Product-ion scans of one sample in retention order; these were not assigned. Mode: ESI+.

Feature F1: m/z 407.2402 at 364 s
[
407.2451; 100
405.2263; 16
225.0464; 16
109.0676; 15
109.1050; 14
176.0755; 14
237.1297; 14
331.1779; 14
213.0499; 14
149.0169; 14
206.1460; 14
129.9779; 13
95.0876; 13
299.0627; 13
269.1326; 13
204.1104; 12
116.0624; 12
151.1501; 12
250.0693; 12
254.1490; 12
339.2136; 12
249.0707; 11
]

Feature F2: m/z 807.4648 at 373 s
[
437.1947; 100
438.1994; 28
391.2470; 11
439.1941; 9
453.1655; 6
416.2103; 5
393.2638; 5
394.2621; 4
265.9047; 3
368.2810; 3
397.1989; 3
438.1470; 3
425.2054; 3
119.0867; 3
410.0654; 3
677.3561; 3
400.2227; 3
189.1396; 3
421.2048; 3
434.2504; 3
437.1239; 3
441.8975; 3
]

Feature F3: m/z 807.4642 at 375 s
[
437.1920; 100
438.1959; 22
393.2597; 19
407.2409; 9
184.0719; 8
408.2417; 7
391.2505; 7
433.2530; 5
377.8948; 5
439.2003; 5
389.2251; 4
393.3155; 4
286.1426; 4
394.2696; 4
438.2646; 4
370.1967; 4
424.1808; 4
277.2051; 4
324.1510; 4
421.2173; 4
437.6835; 4
423.3337; 4
]

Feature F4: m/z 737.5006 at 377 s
[
737.5005; 100
407.2393; 69
369.1936; 46
184.0721; 30
367.1782; 28
389.2426; 25
357.2016; 21
352.1901; 19
459.3702; 17
387.2072; 14
423.2162; 14
156.0552; 13
266.1474; 13
425.3194; 13
359.2232; 12
133.0640; 12
351.1853; 12
351.2841; 12
335.2247; 12
635.3303; 12
381.2368; 11
291.0728; 11
]

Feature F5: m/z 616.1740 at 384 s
[
616.1755; 100
557.1678; 38
558.1674; 22
335.2140; 22
241.0674; 18
573.1617; 17
271.1454; 16
123.1158; 15
307.2100; 15
311.2193; 15
260.1401; 15
350.2380; 15
574.5188; 15
222.9047; 15
597.9232; 15
575.2385; 14
465.1615; 14
573.2759; 14
182.8474; 13
370.1904; 13
540.7806; 13
120.0799; 13
]

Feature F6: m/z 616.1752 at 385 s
[
616.1768; 100
557.1580; 52
335.2177; 20
614.1731; 19
327.1278; 15
383.0123; 15
312.2649; 13
608.2521; 13
336.6665; 13
404.7121; 12
124.9976; 12
438.2475; 12
395.1396; 12
268.9760; 11
319.1806; 11
484.7808; 11
504.9801; 11
227.1896; 11
259.2044; 11
479.2338; 11
171.1021; 10
184.0698; 10
]

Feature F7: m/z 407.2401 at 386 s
[
407.2392; 100
269.1412; 20
245.0401; 17
149.0144; 9
235.7511; 9
91.0567; 9
359.2531; 8
173.0160; 8
214.0869; 8
301.0978; 8
232.9485; 8
208.0369; 7
227.0339; 7
105.0692; 7
214.0549; 7
163.0399; 7
249.0958; 7
345.1411; 7
184.0803; 7
405.2196; 7
159.0417; 7
405.3122; 7
]

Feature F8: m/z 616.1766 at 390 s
[
616.1757; 100
557.1652; 45
558.1715; 10
614.1773; 10
559.1678; 5
283.2411; 5
377.1723; 5
601.5204; 5
146.1024; 5
333.2032; 5
225.1689; 4
209.0762; 4
95.0489; 4
227.1239; 4
273.9348; 4
553.9136; 4
562.3292; 4
324.2725; 4
337.2324; 4
99.1207; 4
237.1176; 4
498.1804; 4
]

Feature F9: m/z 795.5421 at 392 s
[
795.5458; 100
184.0732; 26
441.2595; 23
423.2765; 20
407.2406; 19
526.1855; 13
296.1211; 13
408.2449; 13
423.2249; 12
424.2725; 12
375.1802; 12
173.1288; 11
452.2284; 11
591.6844; 11
313.2746; 10
99.0773; 10
498.3695; 10
176.1380; 10
379.1810; 10
382.2589; 10
393.2575; 10
339.8407; 10
]

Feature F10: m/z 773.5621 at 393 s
[
407.2406; 100
184.0737; 25
389.2258; 18
408.2397; 18
393.2595; 15
117.0938; 14
394.2630; 13
478.2955; 12
405.2340; 11
441.2814; 11
399.2154; 10
175.1350; 10
381.2578; 10
185.0853; 9
403.2045; 9
403.2455; 9
407.1241; 9
572.3726; 8
381.1932; 8
405.2851; 8
417.2610; 8
409.2491; 8
]

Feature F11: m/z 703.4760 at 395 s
[
393.2616; 100
391.2443; 70
394.2641; 24
184.0737; 21
392.2502; 20
407.2454; 18
333.2014; 14
389.2296; 10
355.1806; 10
479.1775; 9
337.1082; 9
186.0789; 8
367.2400; 7
130.0550; 6
351.2131; 6
613.4799; 6
177.1640; 6
283.1273; 6
80.9909; 6
237.0747; 6
185.0715; 6
395.2618; 6
]

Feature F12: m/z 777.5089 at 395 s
[
407.2384; 100
408.2427; 18
184.0740; 16
409.2438; 7
441.2564; 7
104.1057; 6
319.2199; 5
387.2239; 5
417.2633; 5
166.0975; 5
191.0275; 5
389.2336; 4
405.2155; 4
193.0964; 4
391.2447; 4
270.8965; 4
365.2233; 4
185.0729; 4
413.2468; 4
392.2606; 4
227.1118; 3
247.1357; 3
]

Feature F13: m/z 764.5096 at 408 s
[
391.2459; 100
392.2476; 61
184.0732; 49
393.2520; 29
519.3245; 10
459.2394; 7
518.3176; 7
396.2744; 7
395.2723; 7
762.4410; 6
313.2691; 6
277.1486; 6
389.2292; 5
384.0948; 5
296.2891; 5
171.0866; 5
393.0799; 5
275.7241; 5
112.0881; 5
306.3707; 5
454.2940; 5
515.3384; 5
]

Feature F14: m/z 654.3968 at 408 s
[
184.0725; 100
616.1813; 22
652.3755; 17
185.0758; 12
597.2748; 12
183.9375; 8
168.0683; 7
184.1101; 7
359.1779; 7
384.1455; 7
515.3024; 7
365.1284; 7
102.0572; 7
122.1010; 7
430.2365; 6
614.1813; 6
186.0770; 6
177.1005; 6
221.1126; 6
242.9567; 6
206.1946; 6
191.1017; 6
]

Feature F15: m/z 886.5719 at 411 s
[
518.3196; 100
184.0735; 30
519.3290; 16
185.0736; 12
496.3414; 10
616.1783; 10
497.3374; 10
866.5069; 10
125.0042; 9
869.5519; 8
883.4752; 8
517.3346; 7
520.3196; 7
104.1069; 7
515.5457; 7
653.3177; 7
884.5222; 7
482.4027; 7
478.4030; 7
518.2211; 7
129.1022; 6
207.2033; 6
]

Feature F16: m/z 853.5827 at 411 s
[
853.5869; 100
184.0739; 69
518.3205; 65
104.1084; 46
459.2504; 44
519.3263; 32
497.3457; 30
391.2374; 25
544.3272; 22
560.7977; 17
833.4623; 17
333.1922; 16
339.2943; 16
122.1053; 16
556.2923; 15
646.4713; 15
348.6768; 15
175.1324; 14
361.2905; 14
694.2780; 14
274.9488; 14
340.2925; 14
]

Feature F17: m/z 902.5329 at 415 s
[
184.0735; 100
902.5390; 32
185.0812; 16
505.2979; 11
884.5294; 10
339.2945; 10
482.3581; 10
391.2459; 9
900.5331; 8
462.2892; 8
401.1533; 8
588.3520; 8
657.2775; 7
441.2535; 7
522.3434; 7
704.4141; 7
67.0397; 7
500.2433; 7
900.6097; 7
547.1229; 7
380.1664; 6
469.6525; 6
]

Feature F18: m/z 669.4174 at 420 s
[
669.4197; 100
376.2463; 57
347.2205; 51
184.0745; 27
349.2339; 26
371.1636; 22
411.3036; 19
377.2509; 19
435.2993; 15
109.1000; 13
341.2155; 11
412.3161; 11
116.9163; 10
373.2307; 10
485.3456; 10
368.2481; 9
230.0992; 9
288.0316; 9
356.6843; 9
231.1830; 9
373.1678; 9
495.1783; 9
]

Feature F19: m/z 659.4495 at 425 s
[
333.2038; 100
349.2332; 70
184.0730; 28
350.2399; 21
334.2078; 16
393.2665; 12
616.1763; 9
315.1939; 9
331.1862; 8
335.2015; 8
543.2637; 8
349.2830; 7
363.2146; 7
599.3027; 7
209.1136; 7
297.8608; 7
316.2020; 6
387.2100; 6
617.1885; 6
365.2196; 6
185.1365; 6
356.2191; 6
]

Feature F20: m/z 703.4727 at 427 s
[
393.2618; 100
184.0735; 66
394.2620; 32
185.0760; 16
349.2325; 11
313.2652; 9
211.0931; 9
521.3436; 8
145.0759; 7
387.2259; 7
73.1051; 7
159.0870; 7
562.3765; 7
378.2735; 7
353.1980; 7
367.2938; 7
517.3003; 7
213.1168; 6
394.3485; 6
431.3177; 6
561.3936; 6
377.1724; 6
]

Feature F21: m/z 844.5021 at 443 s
[
184.0736; 100
185.0733; 13
313.2795; 11
701.6469; 8
829.5024; 8
548.2953; 7
546.3525; 7
279.2441; 7
826.5055; 7
842.4739; 7
269.1915; 6
339.2908; 6
780.5573; 6
292.1082; 5
824.4863; 5
142.0274; 5
487.2880; 5
482.3172; 5
215.1034; 5
449.1724; 5
54.9663; 5
340.2930; 5
]

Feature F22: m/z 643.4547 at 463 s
[
347.2189; 100
319.2240; 39
184.0750; 18
185.0801; 9
499.3733; 8
333.2424; 8
342.3129; 8
320.2245; 8
321.2399; 8
348.2260; 7
146.9811; 7
99.0853; 7
157.0853; 6
110.1126; 6
252.0543; 6
196.9974; 6
201.0787; 6
177.1142; 5
342.1167; 5
183.0198; 5
317.1980; 5
124.9980; 5
]

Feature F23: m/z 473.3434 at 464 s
[
473.3456; 100
184.0772; 21
471.3349; 10
150.1063; 9
156.9632; 9
216.1400; 9
135.0858; 9
281.1646; 9
471.2658; 9
93.0711; 9
204.1137; 8
225.0601; 8
171.1051; 8
233.0249; 8
240.1088; 8
385.3784; 7
185.0800; 7
389.1691; 7
307.1059; 7
201.0214; 7
311.1882; 7
369.1361; 7
]

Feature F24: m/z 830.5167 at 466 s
[
184.0735; 100
537.4005; 11
828.4872; 8
653.4759; 6
495.3557; 5
813.5561; 5
222.0951; 5
671.4762; 5
127.1157; 5
476.3014; 5
185.0765; 5
810.4850; 5
568.3270; 4
165.0923; 4
672.4978; 4
91.0549; 4
229.1957; 4
363.2432; 4
528.3530; 4
313.2747; 4
421.2012; 4
691.5145; 4
]

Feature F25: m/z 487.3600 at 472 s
[
487.3590; 100
184.0728; 16
132.1031; 10
327.1133; 10
151.0719; 9
165.1150; 9
298.2827; 9
235.0831; 9
309.2965; 9
231.1678; 8
118.0193; 8
478.3767; 8
137.0540; 8
119.0885; 8
248.0113; 8
207.0716; 8
414.2573; 8
301.0976; 7
207.1832; 7
216.8998; 7
400.1698; 7
193.0907; 7
]

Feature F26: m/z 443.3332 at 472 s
[
443.3300; 100
184.0724; 15
65.0590; 10
145.0757; 10
113.0603; 9
363.2010; 9
93.0708; 9
183.9346; 9
131.0519; 8
382.1917; 8
222.8687; 8
312.1980; 8
382.7088; 8
177.0924; 7
185.1038; 7
209.0990; 7
163.1389; 7
239.1480; 7
139.1095; 7
177.1638; 7
178.0805; 7
185.0768; 7
]

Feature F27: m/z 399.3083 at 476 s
[
399.3073; 100
296.2874; 22
196.1302; 17
98.9248; 17
213.1615; 16
173.1024; 16
397.2252; 15
107.0880; 14
166.1206; 14
385.2177; 14
119.0952; 13
151.1453; 13
209.1395; 13
397.3322; 13
237.1788; 12
379.3180; 12
147.1109; 12
149.0582; 12
325.2971; 12
342.2300; 12
98.9861; 11
222.9847; 11
]

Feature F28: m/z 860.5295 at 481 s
[
184.0746; 100
860.5292; 23
478.3331; 12
377.2648; 11
104.1100; 9
856.5897; 8
185.0798; 8
378.2690; 8
411.1989; 8
701.4537; 7
857.5712; 7
858.5711; 7
798.4945; 7
677.4653; 7
313.2741; 6
354.1745; 6
506.3049; 6
842.5262; 6
541.3412; 6
576.3464; 6
821.5083; 6
825.4883; 6
]

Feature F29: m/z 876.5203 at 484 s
[
184.0735; 100
185.0740; 22
874.5033; 11
186.0772; 11
401.2707; 10
377.2676; 9
657.5633; 9
873.5703; 8
418.2164; 8
873.5183; 8
874.5729; 8
856.5710; 8
347.2141; 8
842.5502; 8
183.9269; 7
164.1818; 7
86.0967; 7
164.9264; 7
858.5699; 7
538.3812; 6
155.1057; 6
341.3028; 6
]

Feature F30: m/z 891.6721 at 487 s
[
537.3956; 100
184.0740; 31
538.3984; 30
888.5518; 8
539.3973; 6
874.5721; 5
538.4832; 5
831.4447; 4
185.0746; 4
411.2024; 4
341.3051; 4
654.5036; 4
421.2607; 4
124.9979; 3
153.1635; 3
851.6862; 3
458.0042; 3
539.2521; 3
194.0232; 3
379.2294; 3
537.1123; 3
239.0595; 3
]

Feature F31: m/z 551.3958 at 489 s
[
374.2520; 100
374.7643; 50
548.3159; 41
206.1259; 34
234.1486; 33
549.3185; 31
306.1551; 30
375.7492; 27
549.3560; 25
157.1074; 20
252.1548; 19
193.1297; 18
140.9917; 18
549.4039; 18
375.2599; 18
281.1008; 17
378.2696; 17
184.0716; 17
277.2149; 17
306.2351; 16
412.2131; 16
175.1326; 16
]

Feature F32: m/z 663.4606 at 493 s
[
184.0754; 100
331.2242; 61
355.2245; 56
356.2285; 22
185.0749; 16
332.2290; 12
339.2910; 9
302.0096; 8
329.1666; 8
186.0845; 7
226.1814; 7
576.2828; 7
137.1382; 7
524.3993; 7
329.2026; 6
71.9371; 6
384.0953; 6
143.1051; 6
305.2378; 6
363.3230; 6
331.2798; 6
291.0256; 6
]

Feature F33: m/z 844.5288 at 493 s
[
184.0740; 100
538.3976; 32
331.2220; 32
537.3933; 20
332.2281; 9
185.0737; 8
341.3089; 7
810.5189; 6
104.1068; 6
576.3217; 6
496.3354; 5
125.0036; 5
828.5374; 5
77.1049; 5
478.3333; 5
143.0837; 4
538.5097; 4
114.9751; 4
313.2683; 4
479.3958; 4
532.3636; 4
178.1233; 4
]

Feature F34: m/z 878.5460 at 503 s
[
184.0738; 100
341.3094; 20
878.5472; 18
185.0731; 16
537.3927; 15
184.1182; 14
876.5338; 13
339.1956; 13
478.3426; 12
363.2673; 12
874.5657; 12
639.4908; 12
695.5163; 12
875.5959; 12
389.3135; 11
657.5157; 11
860.5508; 11
167.0546; 10
367.2355; 10
691.6519; 10
152.0681; 9
293.7480; 9
]

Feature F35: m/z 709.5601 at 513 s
[
353.2645; 100
379.2827; 82
354.2717; 37
380.2873; 23
184.0745; 22
351.2521; 18
350.2124; 15
349.2107; 13
349.2734; 12
350.2773; 12
185.0800; 11
353.3201; 10
379.3285; 10
351.2951; 10
376.7677; 8
164.9342; 8
219.1782; 7
184.1239; 7
232.0306; 7
382.3056; 7
706.4488; 7
93.0327; 7
]

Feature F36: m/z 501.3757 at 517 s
[
501.3711; 100
151.0794; 21
142.9504; 20
181.1176; 19
147.0506; 17
123.0798; 17
177.0556; 16
265.9107; 14
293.2065; 14
183.1565; 13
185.1013; 13
304.9007; 12
283.2699; 12
301.2014; 12
148.0358; 11
391.1709; 11
133.0646; 11
450.6860; 11
179.0747; 10
216.0840; 10
427.3182; 10
190.0288; 10
]

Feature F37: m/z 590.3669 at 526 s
[
590.3691; 100
530.3384; 46
234.1498; 30
531.3408; 23
188.1431; 23
280.1512; 23
223.0954; 20
531.3723; 17
207.1401; 16
216.1351; 16
234.1901; 15
478.2466; 13
336.2153; 13
242.0997; 12
260.1533; 12
79.9035; 12
228.1770; 12
61.0132; 12
412.3389; 12
157.0952; 12
235.1496; 12
255.1216; 12
]

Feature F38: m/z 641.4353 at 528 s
[
333.2409; 100
641.4298; 36
333.2841; 25
186.1253; 23
606.3959; 17
175.1274; 13
303.2162; 13
621.4001; 13
331.2633; 12
355.7466; 12
585.4912; 12
117.0950; 12
302.2097; 11
257.2466; 11
97.1084; 10
206.1456; 10
235.1565; 10
392.2292; 10
281.1374; 10
506.3375; 10
301.2360; 10
349.2416; 10
]

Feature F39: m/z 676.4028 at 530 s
[
676.3973; 100
184.0728; 91
616.3792; 74
306.1727; 43
366.1924; 34
444.2394; 32
169.1652; 30
173.1179; 30
334.2453; 30
565.2597; 30
503.3845; 29
411.2204; 29
270.1541; 28
309.1288; 28
389.2564; 27
165.1049; 26
279.1674; 26
267.1144; 26
306.0539; 26
418.2838; 26
321.2152; 25
578.4365; 25
]

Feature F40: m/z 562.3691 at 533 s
[
562.3683; 100
188.1020; 25
560.3739; 20
166.0872; 18
68.9014; 17
144.0745; 17
152.0780; 17
287.9681; 17
221.1362; 16
560.5116; 16
254.1476; 16
559.5284; 16
239.2377; 15
210.1125; 15
329.2423; 15
478.3082; 15
89.0599; 14
213.1459; 14
413.2715; 14
468.2495; 14
504.3234; 14
313.2814; 14
]

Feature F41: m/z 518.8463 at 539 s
[
516.3939; 100
518.8430; 89
516.3291; 76
405.2411; 51
515.4032; 44
379.3221; 37
229.1958; 33
500.4126; 31
284.2627; 31
331.1659; 31
227.2109; 29
515.3480; 29
210.1095; 29
146.0233; 28
171.0842; 28
265.1756; 28
457.3065; 28
265.1108; 27
388.8550; 27
133.0899; 27
349.3124; 27
363.1676; 27
]

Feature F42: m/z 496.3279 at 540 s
[
496.3276; 100
335.2172; 36
283.2621; 20
184.0750; 19
281.1874; 19
144.0744; 18
411.3267; 15
219.2249; 14
188.1073; 13
389.2742; 13
221.1392; 13
53.9774; 12
345.3112; 12
375.1905; 11
220.1943; 11
272.1479; 11
163.1111; 10
202.1579; 10
370.4197; 10
309.1729; 10
299.1949; 10
82.8693; 10
]

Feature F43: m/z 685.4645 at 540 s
[
685.4652; 100
683.4453; 22
335.2199; 21
155.1179; 12
629.4050; 12
391.2442; 12
373.2326; 9
315.1839; 8
405.1684; 8
348.1539; 8
333.2796; 8
576.9559; 8
177.1640; 7
317.2095; 7
227.1312; 7
265.2530; 7
291.2424; 7
318.1270; 7
235.1351; 7
277.2103; 7
498.3909; 7
602.4470; 7
]

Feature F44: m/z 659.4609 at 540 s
[
186.1212; 100
175.1371; 57
506.3343; 47
233.1745; 39
390.2693; 37
657.4476; 37
132.1010; 34
656.4172; 32
117.0919; 31
233.2217; 31
365.2766; 31
616.1713; 31
136.0622; 31
253.1026; 31
334.2820; 31
110.0810; 30
215.1733; 30
331.2116; 30
268.8034; 30
554.4142; 29
267.0724; 29
457.2763; 29
]

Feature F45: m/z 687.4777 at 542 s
[
687.4757; 100
685.4641; 81
317.2056; 11
391.2423; 9
629.4129; 7
301.2139; 7
184.0743; 6
335.2188; 6
389.2276; 6
607.4459; 5
621.9279; 5
222.1868; 5
321.2716; 5
670.4653; 5
684.4485; 5
685.3416; 5
99.0850; 5
251.0857; 5
93.0708; 5
104.1097; 5
349.2116; 5
245.2580; 4
]

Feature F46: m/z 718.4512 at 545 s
[
718.4523; 100
184.0785; 46
546.2983; 25
658.4262; 22
334.1632; 18
659.4395; 17
716.4404; 13
661.4192; 13
715.4391; 12
434.1797; 12
598.4041; 11
233.1857; 10
145.1000; 10
486.2848; 9
657.4667; 9
176.0706; 9
339.2926; 9
407.2764; 8
490.3299; 8
547.3039; 8
696.4458; 8
104.1079; 8
]

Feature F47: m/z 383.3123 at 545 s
[
383.3147; 100
324.3249; 43
167.0856; 13
119.0953; 12
258.1915; 11
381.2994; 10
183.1191; 10
109.1073; 10
341.2015; 9
293.8506; 9
133.1038; 9
170.1547; 8
322.3214; 8
139.1099; 8
172.9980; 8
325.3321; 8
161.1346; 8
149.1385; 8
159.8603; 7
338.7787; 7
157.1001; 7
200.0305; 7
]

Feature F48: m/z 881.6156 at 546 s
[
881.6115; 100
184.0726; 79
341.3050; 73
538.3855; 55
313.3097; 37
753.4565; 31
117.0907; 26
463.2218; 26
878.5162; 26
177.1167; 24
149.0875; 23
283.0174; 23
405.0810; 23
663.4899; 23
664.5041; 22
255.9445; 22
499.1774; 22
664.2274; 22
44.9914; 21
111.1160; 21
222.1132; 21
265.2469; 21
]

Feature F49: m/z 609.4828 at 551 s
[
327.2273; 100
328.2289; 21
329.2274; 10
607.3745; 9
306.1415; 9
308.1421; 8
488.3418; 8
529.4038; 8
327.0994; 7
187.0211; 6
265.2466; 5
593.3917; 5
261.0964; 5
576.3212; 5
265.1528; 5
197.1031; 5
286.1425; 5
327.1677; 5
465.3672; 5
242.0993; 5
548.3466; 5
134.9262; 4
]

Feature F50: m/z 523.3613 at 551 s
[
523.3576; 100
264.1227; 19
313.2716; 15
267.1169; 14
521.3533; 13
280.1218; 12
184.0769; 12
211.0966; 11
96.0905; 10
212.0965; 10
147.1110; 10
295.1022; 10
190.1248; 9
149.0267; 9
206.9690; 9
184.8813; 8
417.3263; 8
507.3241; 8
521.3017; 8
178.0993; 8
282.2919; 8
520.9949; 8
]

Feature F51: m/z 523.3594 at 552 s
[
523.3613; 100
211.0953; 26
313.2740; 22
264.1237; 21
190.1250; 21
267.1216; 19
520.3821; 17
125.0021; 14
134.8499; 14
183.0618; 12
324.9707; 12
353.2911; 12
97.1024; 12
240.2500; 12
103.0738; 12
152.0435; 12
163.1097; 11
251.1739; 11
381.3203; 11
121.0839; 11
408.7493; 11
270.3112; 11
]

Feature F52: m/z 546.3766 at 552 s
[
546.3775; 100
435.2521; 25
434.2452; 24
322.1259; 23
378.2323; 23
192.0592; 22
104.1097; 20
416.3398; 18
322.1584; 17
258.1622; 16
417.3544; 16
213.0702; 15
240.2376; 15
118.0842; 15
187.1107; 15
543.3929; 15
337.3125; 14
286.0515; 14
409.1231; 14
246.1211; 13
307.1077; 13
333.2468; 13
]

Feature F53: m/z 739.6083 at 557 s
[
381.2950; 100
184.0764; 47
382.2989; 45
736.4697; 26
385.2323; 19
737.4274; 18
501.3469; 16
101.0737; 16
277.2482; 16
478.3256; 15
202.1643; 15
80.9481; 14
359.2085; 14
558.4474; 13
98.0707; 13
86.0996; 13
378.9854; 13
393.2381; 13
325.2077; 13
413.2635; 12
583.4828; 12
335.1479; 12
]

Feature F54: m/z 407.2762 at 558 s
[
295.1522; 100
407.2812; 48
183.0253; 39
184.0776; 26
296.1543; 18
187.0237; 16
184.1073; 16
174.9826; 15
242.1671; 13
262.2570; 13
295.2083; 13
137.0215; 13
253.2385; 13
154.9768; 12
377.2338; 12
296.2162; 12
167.0159; 11
98.9801; 11
202.0283; 10
208.9812; 10
197.0415; 10
294.9073; 10
]

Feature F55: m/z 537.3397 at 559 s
[
537.3373; 100
535.3217; 46
296.1555; 26
213.0801; 25
477.3170; 25
236.1270; 22
195.0642; 20
425.2086; 20
165.0543; 19
365.1877; 18
272.1511; 17
424.1927; 16
135.1248; 14
421.2605; 14
121.0675; 14
478.3187; 14
139.0745; 13
166.0514; 13
149.0577; 13
217.9553; 13
370.2093; 13
210.0719; 13
]

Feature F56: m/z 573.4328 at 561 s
[
573.4334; 100
255.1245; 10
239.2345; 10
153.0552; 9
234.1031; 9
242.8501; 8
555.0795; 8
189.1093; 8
323.9828; 8
328.2330; 8
153.0921; 8
201.0973; 8
280.2018; 8
422.9779; 8
332.1594; 8
194.0868; 7
571.4232; 7
302.8011; 7
313.2708; 7
381.3069; 7
318.2726; 7
140.9610; 7
]

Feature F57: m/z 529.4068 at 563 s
[
529.4059; 100
185.0788; 12
137.0635; 7
401.2925; 7
489.0580; 7
187.9002; 7
527.3939; 7
225.0797; 6
465.2900; 6
290.0360; 6
324.7953; 6
182.9011; 6
349.1859; 6
153.0920; 6
193.0423; 6
299.9402; 6
485.8104; 5
255.0641; 5
414.2983; 5
440.3019; 5
244.1543; 5
333.1842; 5
]

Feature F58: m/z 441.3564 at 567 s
[
441.3563; 100
184.0732; 16
81.0733; 13
121.1015; 11
123.0805; 11
215.0247; 10
266.0988; 10
313.2742; 9
109.1051; 9
135.1179; 8
166.0951; 8
291.6803; 8
225.0108; 8
109.0677; 7
251.1143; 7
302.2962; 7
316.8803; 7
387.0694; 7
403.3660; 7
275.0579; 7
297.2026; 7
438.4228; 6
]

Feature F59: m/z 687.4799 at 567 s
[
687.4766; 100
685.4517; 49
374.2287; 24
319.2234; 18
231.0050; 18
335.2096; 16
342.8997; 16
279.1180; 15
321.2353; 15
488.5747; 15
131.0317; 14
313.2812; 14
445.1832; 14
467.7675; 14
532.3633; 14
115.0710; 14
464.3558; 14
381.1952; 14
341.9213; 13
131.0726; 13
616.1863; 13
685.5450; 13
]

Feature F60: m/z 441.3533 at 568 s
[
441.3547; 100
327.2287; 7
133.0027; 7
109.1050; 6
313.2916; 6
135.0785; 6
274.8303; 6
292.9682; 6
378.1534; 5
165.0565; 5
173.1285; 5
180.1691; 5
182.0310; 5
403.2570; 5
271.1256; 5
331.0840; 4
437.1956; 4
247.1576; 4
184.0723; 4
215.1412; 4
414.0797; 4
176.2075; 4
]

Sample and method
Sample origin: Mus musculus
Acquired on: maXis
Genotype: germ free
Health: healthy
Sex: female
Method: extraction ethanol-water (9:1); C18 positive ESI
Extract: ethanol-water (9:1)
Project: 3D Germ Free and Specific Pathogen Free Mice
